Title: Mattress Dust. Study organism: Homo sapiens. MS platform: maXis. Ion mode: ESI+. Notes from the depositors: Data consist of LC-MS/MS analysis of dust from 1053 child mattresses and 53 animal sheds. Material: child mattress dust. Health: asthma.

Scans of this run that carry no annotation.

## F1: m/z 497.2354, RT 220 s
324.176=8  437.235=29  438.237=7  495.240=100  497.240=15

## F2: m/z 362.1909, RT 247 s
233.065=18  245.070=32  277.093=14  359.683=18  362.190=100

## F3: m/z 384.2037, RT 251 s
233.071=8  382.192=14  384.204=100

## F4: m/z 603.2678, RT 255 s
227.058=38  228.062=3  245.069=45  246.072=6  263.079=29  415.164=100  416.167=20  417.166=5  433.174=3

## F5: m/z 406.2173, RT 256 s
133.088=6  233.068=6  245.067=6  406.215=100

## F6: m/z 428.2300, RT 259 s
133.083=9  144.075=5  177.115=3  189.045=4  202.100=5  218.097=3  221.133=3  233.072=3  240.111=3  241.110=3  277.090=3  403.705=3  425.222=7  425.724=13  426.226=4  426.728=3  428.230=100

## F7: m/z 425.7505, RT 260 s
111.043=35  133.085=100  144.075=99  177.111=88  189.043=43  196.079=55  218.097=29  233.069=85  240.110=40  251.084=50  262.122=50  277.092=89  381.195=28  403.206=28  403.709=65  407.231=30  424.221=35

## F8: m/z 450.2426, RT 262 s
133.087=3  144.075=5  177.112=4  188.100=1  189.041=4  196.084=2  251.073=1  263.124=1  277.096=3  331.174=1  425.212=1  435.204=1  447.233=7  447.738=8  448.238=2  448.736=1  450.243=100

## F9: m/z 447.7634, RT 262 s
133.085=79  144.076=67  161.062=34  166.088=31  174.072=18  177.110=82  188.100=33  189.042=25  196.084=22  207.055=32  218.099=42  221.138=31  227.101=28  233.068=100  240.108=19  249.123=23  262.121=33  277.094=20  287.144=18  303.110=22  321.118=23  349.178=24  365.148=19  403.202=28  425.218=19  425.721=35  437.232=20

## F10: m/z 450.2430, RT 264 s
111.040=4  133.084=6  177.108=4  189.045=3  277.087=5  447.229=5  447.738=12  448.243=6  450.242=100

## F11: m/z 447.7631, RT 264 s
133.084=56  144.073=67  177.109=80  189.038=44  233.066=67  240.107=100  251.081=87

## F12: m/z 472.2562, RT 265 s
111.043=1  133.085=4  134.085=1  144.076=5  166.089=2  177.112=4  210.115=1  218.096=1  221.137=1  233.067=3  234.075=1  277.094=2  284.132=1  321.122=2  447.233=2  447.732=2  469.250=7  469.745=7  470.251=2  470.751=2  472.255=100
